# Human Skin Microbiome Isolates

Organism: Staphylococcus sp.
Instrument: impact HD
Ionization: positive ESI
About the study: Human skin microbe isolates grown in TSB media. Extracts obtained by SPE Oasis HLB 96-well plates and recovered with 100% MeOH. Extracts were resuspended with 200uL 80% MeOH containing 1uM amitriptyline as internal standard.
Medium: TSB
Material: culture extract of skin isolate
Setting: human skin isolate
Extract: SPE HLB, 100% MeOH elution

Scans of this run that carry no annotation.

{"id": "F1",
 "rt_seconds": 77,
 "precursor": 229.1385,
 "x": [70.0316, 72.0478, 84.0490, 85.0090, 86.0290, 86.0649, 113.0808, 114.0640, 116.0437, 129.0765, 141.0779, 149.0847, 152.1199, 227.1237],
 "intensity": [287, 264, 336, 104, 211, 366, 150, 96, 999, 142, 413, 95, 110, 151]}

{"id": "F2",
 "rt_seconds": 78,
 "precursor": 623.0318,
 "x": [289.9314, 331.9434, 351.9518, 393.9642, 413.9701, 415.9663, 455.9830, 457.9794, 475.9905, 477.9852, 540.0043, 541.0070, 558.0152, 623.0315],
 "intensity": [57, 120, 72, 193, 127, 108, 157, 56, 177, 326, 802, 92, 254, 999]}

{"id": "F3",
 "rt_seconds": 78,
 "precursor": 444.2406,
 "x": [70.0316, 86.0655, 130.0247, 147.0532, 148.0560, 169.1125, 173.1078, 174.1120, 197.1111, 213.0679, 227.0863, 230.0973, 244.1140, 245.1162],
 "intensity": [134, 81, 119, 538, 52, 50, 243, 41, 31, 46, 101, 185, 999, 116]}

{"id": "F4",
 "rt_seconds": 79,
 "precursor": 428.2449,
 "x": [70.0316, 86.0654, 110.0439, 129.0760, 130.0249, 147.0530, 155.0591, 157.1118, 171.0555, 227.0866, 244.1144, 245.1175],
 "intensity": [122, 92, 33, 69, 158, 519, 35, 130, 34, 123, 999, 118]}

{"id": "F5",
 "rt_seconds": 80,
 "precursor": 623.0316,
 "x": [289.9316, 331.9438, 351.9511, 393.9637, 413.9705, 415.9654, 455.9827, 457.9790, 475.9899, 477.9852, 540.0038, 541.0086, 558.0137, 623.0316],
 "intensity": [76, 112, 65, 199, 131, 111, 182, 54, 189, 338, 838, 97, 269, 999]}

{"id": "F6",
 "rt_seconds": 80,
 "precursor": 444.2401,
 "x": [70.0314, 86.0659, 116.0443, 130.0236, 147.0529, 148.0566, 169.1124, 173.1077, 174.1116, 197.1067, 227.0867, 230.0978, 244.1139, 245.1166],
 "intensity": [130, 74, 49, 146, 617, 35, 103, 268, 41, 36, 179, 130, 999, 148]}

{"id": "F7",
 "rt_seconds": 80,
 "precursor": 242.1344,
 "x": [70.0314, 84.0127, 84.0493, 86.0653, 87.0695, 129.0405, 141.0771, 148.9906, 169.0556, 169.1129, 181.0775, 197.0533, 197.1098, 198.1152],
 "intensity": [207, 809, 138, 907, 123, 249, 99, 76, 81, 113, 98, 157, 999, 89]}

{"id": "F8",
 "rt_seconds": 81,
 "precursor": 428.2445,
 "x": [70.0314, 86.0655, 130.0245, 147.0533, 157.1112, 227.0869, 244.1141, 245.1164],
 "intensity": [115, 105, 133, 526, 155, 140, 999, 123]}

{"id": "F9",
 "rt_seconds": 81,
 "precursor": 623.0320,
 "x": [289.9315, 331.9434, 351.9519, 393.9640, 413.9711, 415.9669, 455.9825, 457.9787, 475.9890, 477.9852, 540.0038, 541.0080, 558.0145, 623.0318],
 "intensity": [72, 95, 64, 192, 128, 115, 186, 60, 200, 303, 847, 101, 294, 999]}

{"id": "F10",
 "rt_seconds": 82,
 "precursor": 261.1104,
 "x": [70.0317, 91.0241, 107.0212, 108.0247, 113.0440, 119.0227, 120.0536, 130.0395, 136.0508, 154.0509, 155.0589, 175.0661, 197.1086, 261.1107],
 "intensity": [166, 194, 999, 87, 130, 104, 142, 126, 753, 422, 270, 192, 107, 168]}

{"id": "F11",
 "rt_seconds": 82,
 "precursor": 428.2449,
 "x": [70.0316, 86.0656, 129.0765, 130.0250, 147.0529, 148.0566, 157.1118, 185.1078, 227.0857, 244.1137, 245.1156],
 "intensity": [82, 97, 40, 150, 602, 33, 156, 34, 128, 999, 150]}

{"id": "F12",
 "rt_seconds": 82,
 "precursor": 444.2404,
 "x": [70.0318, 86.0663, 129.0770, 130.0247, 147.0532, 148.0551, 169.1110, 173.1071, 183.1286, 201.1061, 227.0872, 230.0977, 244.1143, 245.1174],
 "intensity": [132, 58, 46, 163, 562, 47, 135, 209, 61, 44, 166, 59, 999, 139]}

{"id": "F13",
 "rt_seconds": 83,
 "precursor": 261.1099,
 "x": [70.0314, 91.0237, 107.0208, 113.0435, 119.0222, 120.0542, 136.0509, 137.0536, 154.0510, 155.0588, 175.0656, 188.0871, 197.1082, 261.1099],
 "intensity": [220, 184, 999, 187, 88, 138, 708, 91, 389, 305, 111, 126, 117, 158]}

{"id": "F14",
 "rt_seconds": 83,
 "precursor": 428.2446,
 "x": [70.0318, 86.0652, 129.0761, 130.0245, 147.0530, 148.0543, 157.1113, 171.0549, 227.0874, 244.1142, 245.1177],
 "intensity": [108, 81, 62, 142, 546, 33, 128, 30, 125, 999, 106]}

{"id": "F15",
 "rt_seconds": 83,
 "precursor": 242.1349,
 "x": [70.0311, 84.0131, 84.0490, 86.0652, 130.0410, 141.0431, 141.0789, 152.0833, 169.0572, 169.1127, 181.0760, 197.0533, 197.1104, 225.1070],
 "intensity": [135, 999, 172, 864, 114, 119, 119, 116, 112, 154, 128, 338, 835, 134]}

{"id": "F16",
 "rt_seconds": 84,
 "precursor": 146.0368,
 "x": [77.0073, 91.0240, 95.0188, 104.0211, 113.0035, 115.0275, 116.0309, 117.0307, 118.0377, 128.0242, 142.0397, 143.0493, 144.0562, 146.0364],
 "intensity": [32, 106, 18, 60, 16, 57, 16, 85, 66, 103, 13, 81, 77, 999]}

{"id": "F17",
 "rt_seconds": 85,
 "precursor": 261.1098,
 "x": [70.0313, 91.0238, 98.0307, 107.0211, 113.0434, 119.0224, 120.0543, 130.0393, 136.0513, 154.0508, 155.0584, 175.0665, 197.1094, 261.1112],
 "intensity": [185, 175, 89, 999, 177, 120, 120, 90, 674, 364, 349, 141, 107, 118]}

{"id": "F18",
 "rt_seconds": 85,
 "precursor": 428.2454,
 "x": [70.0315, 86.0653, 110.0440, 127.0616, 129.0773, 130.0247, 147.0528, 148.0569, 157.1117, 227.0856, 244.1141, 245.1169],
 "intensity": [106, 72, 33, 37, 57, 153, 461, 35, 103, 149, 999, 80]}

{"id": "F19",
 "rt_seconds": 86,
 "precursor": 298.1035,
 "x": [70.0327, 84.0125, 86.0662, 110.0432, 119.0094, 120.0543, 129.0783, 136.0373, 137.0419, 156.0534, 164.0719, 171.0695, 205.0808, 298.1048],
 "intensity": [52, 48, 65, 174, 50, 77, 61, 999, 85, 55, 101, 74, 54, 102]}

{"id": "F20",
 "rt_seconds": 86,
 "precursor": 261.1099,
 "x": [70.0314, 91.0244, 98.0305, 107.0213, 113.0434, 119.0218, 120.0545, 136.0510, 147.0213, 154.0509, 155.0585, 188.0867, 197.1102, 261.1094],
 "intensity": [194, 159, 102, 999, 135, 159, 164, 723, 90, 361, 270, 97, 94, 125]}

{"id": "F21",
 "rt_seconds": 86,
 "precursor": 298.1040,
 "x": [70.0306, 84.0494, 86.0654, 110.0433, 129.0768, 136.0376, 137.0350, 141.0738, 164.0720, 171.0712, 197.0501, 205.0767, 229.1378, 298.1039],
 "intensity": [139, 146, 190, 143, 101, 999, 93, 64, 103, 67, 114, 95, 94, 144]}

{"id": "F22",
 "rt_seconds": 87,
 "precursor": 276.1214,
 "x": [84.0134, 103.0259, 120.0543, 121.0571, 186.0724, 231.0961, 259.0931],
 "intensity": [142, 42, 999, 74, 108, 170, 37]}

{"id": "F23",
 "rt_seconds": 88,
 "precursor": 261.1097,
 "x": [70.0316, 91.0234, 98.0307, 107.0212, 113.0437, 119.0225, 120.0546, 136.0514, 137.0532, 147.0208, 154.0511, 155.0580, 197.1100, 261.1096],
 "intensity": [250, 81, 138, 999, 146, 127, 152, 740, 77, 79, 346, 249, 82, 116]}

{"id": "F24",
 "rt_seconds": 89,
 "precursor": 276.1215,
 "x": [84.0127, 91.0249, 103.0261, 120.0545, 121.0582, 186.0724, 231.0967, 259.0933],
 "intensity": [97, 31, 46, 999, 64, 147, 195, 35]}

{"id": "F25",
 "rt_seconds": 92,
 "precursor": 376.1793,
 "x": [70.0318, 86.0662, 116.0438, 129.0770, 136.0511, 137.0558, 148.9887, 233.1129, 234.1164, 235.1251, 261.1100, 262.1125, 279.1203, 283.0939],
 "intensity": [168, 52, 248, 82, 664, 53, 44, 999, 180, 60, 213, 48, 172, 110]}

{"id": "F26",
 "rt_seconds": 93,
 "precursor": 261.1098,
 "x": [70.0314, 91.0245, 98.0305, 107.0210, 108.0246, 113.0437, 119.0228, 120.0548, 136.0512, 154.0511, 155.0585, 170.0476, 188.0873, 261.1095],
 "intensity": [155, 119, 201, 999, 78, 152, 139, 104, 942, 450, 271, 83, 78, 130]}

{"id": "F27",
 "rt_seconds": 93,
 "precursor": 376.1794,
 "x": [70.0316, 86.0651, 110.0437, 116.0434, 120.0535, 129.0767, 136.0511, 137.0538, 233.1123, 234.1152, 235.1297, 261.1084, 279.1232, 283.0916],
 "intensity": [331, 106, 51, 434, 61, 139, 999, 78, 710, 120, 48, 123, 126, 82]}

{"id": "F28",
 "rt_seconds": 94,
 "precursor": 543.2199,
 "x": [215.1226, 219.0930, 230.0980, 283.0934, 284.0965, 301.1046, 331.1532],
 "intensity": [106, 34, 135, 999, 180, 37, 32]}

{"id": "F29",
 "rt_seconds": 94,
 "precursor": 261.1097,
 "x": [70.0318, 91.0237, 98.0307, 107.0210, 108.0242, 113.0434, 119.0223, 120.0540, 136.0511, 137.0536, 147.0208, 154.0510, 155.0586, 261.1094],
 "intensity": [150, 119, 200, 999, 69, 153, 133, 93, 934, 87, 90, 450, 284, 109]}

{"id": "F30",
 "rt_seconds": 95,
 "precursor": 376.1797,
 "x": [70.0310, 84.0504, 86.0655, 116.0435, 120.0535, 129.0767, 136.0517, 137.0536, 143.0944, 155.0566, 233.1129, 234.1186, 261.1097, 279.1214],
 "intensity": [278, 54, 81, 385, 70, 137, 999, 70, 72, 67, 841, 125, 133, 181]}

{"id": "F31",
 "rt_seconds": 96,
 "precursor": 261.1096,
 "x": [70.0315, 91.0238, 98.0306, 107.0210, 108.0245, 113.0433, 119.0229, 136.0512, 137.0537, 147.0207, 154.0513, 155.0586, 188.0874, 261.1091],
 "intensity": [160, 82, 145, 999, 77, 142, 112, 898, 76, 76, 385, 267, 77, 128]}

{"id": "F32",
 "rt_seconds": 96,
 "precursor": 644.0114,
 "x": [129.0757, 187.0922, 189.0646, 197.1068, 244.1132, 261.1084, 280.0876, 286.1317, 335.0876, 383.1173, 566.2878, 583.3108, 642.3316, 644.0112],
 "intensity": [91, 83, 82, 73, 141, 143, 95, 89, 85, 88, 86, 221, 85, 999]}

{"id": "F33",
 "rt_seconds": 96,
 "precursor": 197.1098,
 "x": [70.0316, 72.0475, 98.0302, 100.0465, 107.0208, 124.0862, 137.0465, 141.1141, 152.0836, 153.0443, 154.0507, 155.0548, 169.1120, 197.1091],
 "intensity": [380, 72, 122, 76, 84, 464, 84, 114, 67, 141, 999, 125, 326, 487]}

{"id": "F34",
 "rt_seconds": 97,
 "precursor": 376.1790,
 "x": [70.0310, 86.0648, 116.0433, 129.0764, 136.0510, 148.9886, 171.0914, 233.1124, 234.1175, 235.1255, 261.1093, 262.1135, 279.1198, 283.0940],
 "intensity": [186, 61, 329, 65, 643, 41, 41, 999, 138, 98, 208, 37, 120, 54]}

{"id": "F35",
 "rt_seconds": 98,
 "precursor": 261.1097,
 "x": [70.0317, 91.0244, 98.0307, 107.0210, 108.0243, 113.0438, 119.0226, 136.0510, 137.0533, 147.0210, 154.0509, 155.0584, 188.0874, 261.1094],
 "intensity": [144, 109, 156, 999, 84, 139, 133, 831, 71, 78, 406, 299, 76, 119]}

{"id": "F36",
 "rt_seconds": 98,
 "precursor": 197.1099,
 "x": [70.0317, 72.0484, 98.0309, 100.0465, 107.0205, 124.0858, 126.0519, 141.1142, 153.0433, 154.0513, 155.0550, 169.1125, 180.0817, 197.1091],
 "intensity": [437, 87, 84, 162, 64, 395, 56, 106, 124, 999, 100, 280, 85, 426]}

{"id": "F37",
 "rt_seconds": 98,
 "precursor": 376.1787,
 "x": [70.0311, 116.0438, 129.0763, 130.9760, 136.0510, 157.0766, 171.0915, 233.1124, 234.1137, 235.1275, 261.1088, 262.1119, 279.1213, 283.0928],
 "intensity": [244, 286, 77, 51, 617, 61, 46, 999, 114, 140, 260, 52, 155, 143]}

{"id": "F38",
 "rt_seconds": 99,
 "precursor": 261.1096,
 "x": [70.0317, 91.0242, 98.0304, 107.0211, 113.0433, 119.0226, 120.0546, 136.0512, 137.0534, 147.0214, 154.0513, 155.0591, 188.0882, 261.1094],
 "intensity": [111, 88, 133, 999, 154, 171, 74, 846, 75, 74, 410, 277, 81, 113]}

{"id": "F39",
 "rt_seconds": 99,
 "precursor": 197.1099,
 "x": [70.0315, 72.0475, 98.0305, 100.0473, 111.9989, 124.0860, 141.1142, 152.0846, 153.0429, 154.0510, 155.0556, 169.1121, 180.0818, 197.1097],
 "intensity": [384, 99, 126, 130, 42, 375, 105, 58, 130, 999, 74, 240, 68, 392]}

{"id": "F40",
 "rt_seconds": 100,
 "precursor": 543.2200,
 "x": [230.0981, 283.0932, 284.0976, 299.0582, 317.0714, 335.0812, 345.0676, 363.0782],
 "intensity": [59, 999, 167, 38, 59, 188, 56, 79]}

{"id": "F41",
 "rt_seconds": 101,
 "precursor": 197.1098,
 "x": [70.0314, 72.0476, 98.0305, 100.0466, 111.9997, 124.0860, 137.0463, 141.1146, 153.0435, 154.0510, 155.0555, 169.1123, 180.0815, 197.1096],
 "intensity": [485, 132, 226, 118, 42, 442, 39, 127, 179, 999, 39, 364, 39, 391]}

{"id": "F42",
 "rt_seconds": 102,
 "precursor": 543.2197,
 "x": [219.0949, 261.1116, 283.0937, 284.0976, 299.0596, 317.0716, 335.0820, 336.0852, 345.0663, 363.0767],
 "intensity": [39, 37, 999, 203, 46, 63, 250, 31, 54, 121]}

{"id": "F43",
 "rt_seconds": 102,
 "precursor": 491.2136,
 "x": [70.0316, 129.0769, 164.0110, 171.0552, 182.0249, 183.0264, 183.1277, 229.1389, 230.1429, 244.1126, 245.1136, 263.0555, 341.1718, 465.1718],
 "intensity": [140, 100, 85, 262, 619, 75, 82, 999, 130, 87, 66, 94, 83, 70]}

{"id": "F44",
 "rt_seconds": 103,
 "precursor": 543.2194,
 "x": [219.0932, 283.0935, 284.0950, 299.0585, 317.0709, 335.0823, 336.0863, 345.0655, 363.0793],
 "intensity": [33, 999, 178, 44, 86, 213, 44, 70, 146]}

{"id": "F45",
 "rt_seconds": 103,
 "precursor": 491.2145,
 "x": [70.0309, 129.0780, 164.0108, 171.0548, 182.0252, 183.0285, 183.1272, 229.1387, 230.1413, 244.1171, 246.0285, 263.0541, 315.0554, 465.1747],
 "intensity": [104, 83, 60, 273, 593, 68, 91, 999, 190, 72, 86, 147, 69, 76]}

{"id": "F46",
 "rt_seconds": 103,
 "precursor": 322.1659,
 "x": [70.0309, 72.0465, 84.9281, 120.0541, 121.0569, 129.0772, 212.0721, 223.0913, 235.0600, 253.0752, 271.0844, 289.0953, 299.0776, 317.0901],
 "intensity": [65, 62, 229, 999, 61, 61, 91, 93, 66, 106, 251, 280, 159, 256]}

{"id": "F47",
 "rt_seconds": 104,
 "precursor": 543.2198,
 "x": [283.0933, 284.0971, 299.0625, 317.0705, 335.0817, 345.0650, 363.0774],
 "intensity": [999, 149, 54, 89, 241, 57, 103]}

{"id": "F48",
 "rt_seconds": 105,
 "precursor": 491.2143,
 "x": [70.0311, 110.0429, 120.0528, 129.0766, 155.0600, 171.0541, 182.0248, 183.1271, 229.1380, 230.1408, 244.1142, 246.0281, 261.1073, 263.0567],
 "intensity": [129, 72, 102, 109, 69, 216, 562, 112, 999, 165, 70, 81, 69, 152]}

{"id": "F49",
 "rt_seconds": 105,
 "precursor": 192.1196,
 "x": [79.0225, 91.0238, 103.0256, 105.0413, 106.0445, 107.0209, 135.0184, 154.0269, 162.0327, 177.0357, 180.9982],
 "intensity": [135, 35, 170, 999, 95, 259, 60, 31, 89, 96, 34]}

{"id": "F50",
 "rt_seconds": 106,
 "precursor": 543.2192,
 "x": [283.0925, 284.0953, 299.0602, 317.0707, 335.0821, 336.0856, 345.0657, 363.0795, 364.0803],
 "intensity": [999, 155, 59, 80, 251, 50, 52, 122, 32]}

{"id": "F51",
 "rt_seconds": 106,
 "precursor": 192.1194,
 "x": [79.0220, 91.0232, 103.0259, 105.0155, 105.0413, 106.0447, 107.0208, 135.0181, 137.0453, 146.0342, 165.0127, 177.0359, 183.0223],
 "intensity": [151, 56, 194, 49, 999, 76, 189, 45, 34, 48, 46, 37, 37]}

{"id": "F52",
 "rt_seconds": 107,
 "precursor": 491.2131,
 "x": [70.0314, 120.0540, 129.0767, 164.0109, 171.0553, 182.0251, 183.0260, 183.1283, 217.1181, 229.1382, 230.1438, 244.1147, 263.0574, 341.1726],
 "intensity": [133, 98, 107, 93, 290, 765, 95, 136, 90, 999, 179, 92, 129, 109]}

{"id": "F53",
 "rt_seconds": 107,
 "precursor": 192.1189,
 "x": [70.0303, 79.0215, 91.0246, 95.0195, 103.0260, 105.0415, 106.0452, 107.0212, 146.0346, 165.0085, 177.0333],
 "intensity": [42, 143, 65, 40, 183, 999, 114, 287, 55, 31, 46]}

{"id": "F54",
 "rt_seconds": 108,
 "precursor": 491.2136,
 "x": [70.0327, 120.0542, 171.0547, 182.0246, 183.0281, 183.1292, 199.0539, 217.1162, 229.1380, 230.1429, 244.1130, 263.0557, 315.0511, 341.1703],
 "intensity": [119, 140, 224, 726, 76, 75, 80, 87, 999, 140, 126, 209, 85, 90]}

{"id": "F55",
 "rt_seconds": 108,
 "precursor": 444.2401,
 "x": [70.0311, 129.0767, 130.0241, 147.0531, 166.0316, 173.1078, 183.1307, 197.1097, 199.0893, 227.0857, 244.1136, 245.1176, 263.0909, 333.0410],
 "intensity": [127, 147, 290, 647, 131, 337, 130, 199, 150, 147, 999, 222, 194, 175]}

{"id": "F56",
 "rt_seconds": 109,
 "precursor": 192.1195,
 "x": [79.0215, 91.0220, 103.0257, 105.0412, 106.0437, 107.0213, 108.0246, 135.0185, 135.0650, 146.0327, 164.9634, 177.0349],
 "intensity": [153, 39, 197, 999, 102, 187, 32, 42, 34, 39, 40, 38]}

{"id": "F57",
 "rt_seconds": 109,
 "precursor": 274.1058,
 "x": [86.0650, 110.0448, 118.0359, 120.0538, 130.0399, 131.0441, 132.0547, 146.0372, 157.0529, 170.0384, 188.0507, 231.0937],
 "intensity": [39, 33, 33, 172, 999, 73, 34, 117, 44, 75, 45, 30]}

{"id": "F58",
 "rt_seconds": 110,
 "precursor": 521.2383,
 "x": [107.0214, 136.0511, 155.0587, 233.1142, 261.1096, 262.1122],
 "intensity": [34, 124, 67, 38, 999, 172]}

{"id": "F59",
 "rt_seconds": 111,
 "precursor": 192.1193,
 "x": [77.0046, 79.0223, 91.0244, 103.0253, 105.0415, 106.0449, 107.0208, 122.0574, 130.0389, 154.0510, 177.1203],
 "intensity": [33, 191, 55, 166, 999, 103, 150, 46, 31, 32, 33]}

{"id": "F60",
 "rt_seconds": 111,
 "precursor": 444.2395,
 "x": [70.0306, 86.0646, 130.0239, 147.0535, 155.0604, 166.0315, 173.1077, 183.1300, 211.1283, 227.0867, 244.1152, 245.1168, 263.0919, 333.0425],
 "intensity": [155, 111, 160, 534, 77, 69, 280, 110, 81, 138, 999, 137, 228, 113]}

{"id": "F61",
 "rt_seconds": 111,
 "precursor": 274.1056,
 "x": [110.0448, 118.0390, 120.0543, 129.0756, 130.0398, 131.0426, 132.0568, 146.0364, 159.0690, 170.0374, 175.0662, 188.0520],
 "intensity": [37, 37, 153, 38, 999, 105, 39, 148, 33, 49, 32, 48]}

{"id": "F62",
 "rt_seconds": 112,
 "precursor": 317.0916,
 "x": [70.0312, 110.0432, 120.0541, 129.0760, 182.0623, 195.0718, 197.0516, 209.0526, 211.0690, 212.0712, 223.0716, 241.0829, 265.0848, 301.1090],
 "intensity": [137, 127, 86, 124, 355, 102, 80, 109, 999, 162, 94, 100, 96, 124]}

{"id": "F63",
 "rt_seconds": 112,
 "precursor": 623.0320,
 "x": [289.9315, 331.9442, 351.9508, 393.9634, 413.9718, 415.9665, 455.9825, 457.9787, 475.9899, 477.9855, 540.0038, 541.0069, 558.0151, 623.0313],
 "intensity": [55, 110, 75, 203, 120, 111, 159, 55, 183, 330, 833, 93, 277, 999]}

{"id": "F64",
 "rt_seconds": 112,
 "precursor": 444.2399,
 "x": [70.0314, 86.0656, 129.0773, 130.0262, 147.0529, 166.0347, 173.1070, 197.1114, 199.0898, 227.0864, 244.1143, 245.1165, 263.0919, 333.0412],
 "intensity": [108, 156, 70, 120, 511, 78, 233, 127, 72, 106, 999, 107, 146, 94]}

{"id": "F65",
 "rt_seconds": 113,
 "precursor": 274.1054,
 "x": [70.0316, 84.0120, 84.0489, 118.0388, 120.0538, 130.0396, 131.0432, 132.0550, 143.0539, 144.0572, 146.0368, 170.0385, 188.0515, 197.1082],
 "intensity": [33, 34, 46, 87, 211, 999, 155, 67, 49, 66, 236, 48, 120, 35]}

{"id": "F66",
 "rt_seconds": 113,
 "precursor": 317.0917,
 "x": [70.0298, 84.0489, 86.0655, 110.0434, 129.0775, 146.0363, 182.0644, 195.0726, 209.0528, 211.0691, 212.0742, 241.0831, 247.0710, 301.1063],
 "intensity": [109, 126, 133, 117, 260, 114, 499, 213, 150, 999, 111, 214, 191, 197]}

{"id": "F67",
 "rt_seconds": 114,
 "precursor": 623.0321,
 "x": [289.9308, 331.9439, 351.9517, 393.9643, 413.9706, 415.9665, 455.9833, 457.9788, 475.9897, 477.9855, 540.0044, 541.0067, 558.0141, 623.0311],
 "intensity": [59, 102, 61, 211, 123, 124, 172, 45, 185, 333, 836, 93, 281, 999]}

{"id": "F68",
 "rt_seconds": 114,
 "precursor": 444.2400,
 "x": [70.0309, 86.0645, 129.0751, 130.0235, 147.0533, 166.0334, 173.1078, 197.1093, 199.0887, 227.0885, 244.1137, 245.1203, 263.0913, 333.0427],
 "intensity": [220, 147, 65, 195, 689, 103, 294, 141, 57, 140, 999, 112, 168, 86]}

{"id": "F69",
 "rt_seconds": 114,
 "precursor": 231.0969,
 "x": [118.0385, 130.0399, 143.0493, 144.0562, 146.0381, 154.0425, 155.0471, 156.0576, 157.0644, 158.0742, 159.0764, 168.0602, 169.0648, 214.0706],
 "intensity": [52, 202, 389, 124, 85, 129, 37, 115, 78, 999, 84, 301, 68, 39]}

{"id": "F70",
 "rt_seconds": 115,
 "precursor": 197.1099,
 "x": [70.0316, 72.0479, 98.0309, 100.0464, 111.9989, 124.0861, 137.0459, 141.1147, 153.0429, 154.0509, 155.0550, 169.1125, 180.0813, 197.1097],
 "intensity": [394, 111, 268, 119, 36, 470, 46, 138, 156, 999, 75, 304, 45, 347]}

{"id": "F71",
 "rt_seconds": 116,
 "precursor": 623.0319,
 "x": [289.9321, 331.9440, 351.9513, 393.9640, 413.9704, 415.9676, 455.9836, 457.9788, 475.9896, 477.9854, 540.0039, 541.0071, 558.0155, 623.0319],
 "intensity": [57, 75, 65, 159, 119, 104, 162, 44, 170, 294, 759, 78, 239, 999]}

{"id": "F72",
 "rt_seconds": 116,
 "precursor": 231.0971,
 "x": [118.0385, 130.0403, 143.0499, 144.0562, 146.0360, 154.0430, 156.0572, 157.0654, 158.0743, 159.0775, 167.0526, 168.0596, 169.0618, 214.0703],
 "intensity": [77, 172, 436, 134, 65, 110, 143, 130, 999, 83, 45, 337, 66, 46]}

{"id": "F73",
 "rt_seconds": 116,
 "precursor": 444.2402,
 "x": [70.0312, 86.0653, 129.0776, 130.0242, 147.0533, 166.0330, 173.1075, 197.1093, 199.0899, 227.0857, 244.1136, 245.1157, 263.0925, 333.0428],
 "intensity": [152, 57, 117, 178, 516, 64, 261, 93, 64, 115, 999, 164, 195, 70]}

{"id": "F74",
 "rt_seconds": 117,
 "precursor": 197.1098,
 "x": [70.0316, 72.0474, 98.0306, 100.0466, 124.0861, 126.0530, 137.0468, 141.1149, 153.0428, 154.0509, 155.0549, 169.1122, 180.0817, 197.1098],
 "intensity": [414, 109, 265, 126, 477, 48, 54, 144, 165, 999, 86, 340, 63, 391]}

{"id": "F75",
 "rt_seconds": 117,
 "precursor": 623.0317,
 "x": [289.9305, 331.9443, 351.9511, 393.9632, 413.9705, 415.9657, 455.9826, 457.9783, 475.9886, 477.9854, 540.0038, 541.0059, 558.0150, 623.0316],
 "intensity": [46, 88, 63, 196, 128, 118, 165, 54, 197, 336, 845, 95, 282, 999]}

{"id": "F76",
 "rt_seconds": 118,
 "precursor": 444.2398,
 "x": [70.0319, 129.0759, 130.0244, 147.0536, 166.0334, 173.1075, 183.1297, 197.1106, 199.0880, 227.0844, 244.1144, 245.1173, 261.1045, 263.0923],
 "intensity": [95, 100, 145, 429, 71, 244, 78, 94, 105, 130, 999, 110, 68, 177]}

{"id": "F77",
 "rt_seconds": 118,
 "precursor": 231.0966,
 "x": [118.0373, 130.0398, 143.0488, 144.0576, 146.0361, 154.0419, 156.0581, 157.0656, 158.0743, 159.0773, 168.0596, 169.0654, 188.0527, 214.0687],
 "intensity": [57, 234, 473, 98, 82, 192, 174, 110, 999, 90, 295, 58, 64, 55]}

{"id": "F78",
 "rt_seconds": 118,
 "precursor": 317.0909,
 "x": [110.0429, 120.0549, 129.0766, 136.0517, 182.0635, 183.0703, 195.0719, 211.0682, 212.0712, 223.0698, 241.0807, 247.0748, 265.0859, 301.1078],
 "intensity": [82, 117, 95, 100, 510, 87, 121, 999, 180, 97, 107, 91, 82, 105]}

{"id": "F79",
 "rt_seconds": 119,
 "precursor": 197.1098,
 "x": [70.0315, 72.0476, 98.0308, 100.0465, 111.9993, 124.0857, 126.0532, 141.1145, 153.0425, 154.0510, 155.0549, 169.1123, 180.0815, 197.1096],
 "intensity": [418, 136, 327, 88, 53, 433, 43, 137, 165, 999, 87, 354, 60, 391]}

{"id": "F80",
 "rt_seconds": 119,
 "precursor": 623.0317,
 "x": [289.9309, 331.9438, 351.9510, 353.9459, 393.9633, 413.9704, 415.9664, 455.9822, 475.9899, 477.9843, 540.0031, 541.0067, 558.0150, 623.0313],
 "intensity": [42, 97, 52, 41, 162, 101, 90, 161, 165, 280, 785, 94, 246, 999]}

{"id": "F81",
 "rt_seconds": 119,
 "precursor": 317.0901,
 "x": [70.0317, 84.0486, 86.0650, 129.0779, 146.0354, 182.0648, 183.0678, 197.0543, 211.0692, 212.0720, 241.0810, 247.0699, 265.0857, 301.1065],
 "intensity": [93, 91, 71, 84, 100, 329, 74, 70, 999, 128, 173, 111, 96, 124]}

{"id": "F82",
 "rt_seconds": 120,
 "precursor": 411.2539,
 "x": [70.0316, 72.0480, 86.0656, 110.0426, 116.0438, 120.0564, 129.0779, 136.0508, 171.1299, 183.1299, 197.1102, 213.1062, 214.1098, 219.0916],
 "intensity": [134, 47, 49, 48, 236, 50, 56, 100, 153, 61, 101, 999, 93, 50]}

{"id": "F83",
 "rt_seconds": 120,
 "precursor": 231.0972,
 "x": [118.0379, 125.0452, 130.0393, 143.0486, 144.0546, 146.0371, 154.0423, 156.0570, 157.0664, 158.0739, 159.0775, 167.0520, 168.0588, 188.0513],
 "intensity": [132, 43, 194, 344, 87, 67, 99, 126, 132, 999, 135, 61, 258, 49]}

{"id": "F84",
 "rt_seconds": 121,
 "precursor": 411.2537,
 "x": [70.0321, 84.0481, 110.0443, 116.0431, 129.0778, 136.0509, 156.0536, 169.1133, 171.1288, 183.1310, 197.1120, 213.1060, 214.1107, 219.0959],
 "intensity": [150, 44, 40, 175, 56, 62, 49, 54, 82, 60, 60, 999, 128, 39]}

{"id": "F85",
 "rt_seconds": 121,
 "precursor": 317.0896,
 "x": [84.0487, 120.0555, 129.0773, 136.0526, 182.0639, 195.0718, 197.0556, 211.0690, 212.0735, 241.0811, 247.0733, 265.0850, 300.1547, 301.1099],
 "intensity": [85, 94, 151, 135, 395, 91, 77, 999, 85, 179, 93, 72, 75, 89]}

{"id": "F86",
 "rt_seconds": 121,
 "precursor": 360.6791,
 "x": [70.0319, 84.0499, 86.0662, 110.0433, 116.0439, 127.0615, 129.0766, 176.0990, 197.1114, 223.1431, 226.1012, 317.0887, 333.0471, 337.1388],
 "intensity": [264, 165, 205, 647, 613, 133, 999, 180, 160, 152, 241, 302, 224, 134]}

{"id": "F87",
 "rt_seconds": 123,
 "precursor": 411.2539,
 "x": [70.0308, 72.0477, 110.0431, 116.0438, 129.0772, 136.0511, 156.0551, 169.1124, 171.1294, 183.1301, 197.1074, 213.1060, 214.1080, 219.0927],
 "intensity": [195, 51, 45, 217, 64, 56, 49, 47, 132, 72, 47, 999, 103, 34]}

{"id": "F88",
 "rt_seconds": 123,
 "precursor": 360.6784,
 "x": [70.0320, 84.0124, 84.0491, 86.0652, 110.0433, 116.0433, 129.0767, 156.0566, 166.0402, 176.0973, 197.1082, 226.1035, 289.1476, 317.0900],
 "intensity": [227, 154, 170, 180, 935, 338, 999, 144, 146, 187, 200, 243, 172, 345]}

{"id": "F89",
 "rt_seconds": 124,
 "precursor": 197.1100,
 "x": [70.0316, 72.0477, 98.0305, 100.0470, 111.9988, 124.0861, 137.0457, 141.1143, 153.0428, 154.0511, 155.0540, 169.1122, 180.0828, 197.1096],
 "intensity": [422, 135, 290, 115, 46, 524, 50, 162, 139, 999, 87, 341, 53, 423]}

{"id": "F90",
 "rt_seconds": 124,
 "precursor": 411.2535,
 "x": [70.0315, 72.0481, 110.0437, 116.0434, 120.0544, 127.0603, 129.0756, 136.0518, 169.1125, 171.1279, 183.1292, 197.1093, 213.1065, 214.1087],
 "intensity": [121, 55, 31, 212, 47, 31, 71, 38, 35, 150, 48, 55, 999, 152]}

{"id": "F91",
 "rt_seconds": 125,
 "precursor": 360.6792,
 "x": [70.0311, 84.0492, 110.0438, 116.0437, 129.0772, 156.0562, 176.0984, 215.0617, 226.1028, 235.0952, 249.1133, 251.1374, 317.0911, 337.1428],
 "intensity": [298, 166, 999, 631, 961, 143, 192, 185, 252, 132, 158, 155, 184, 151]}
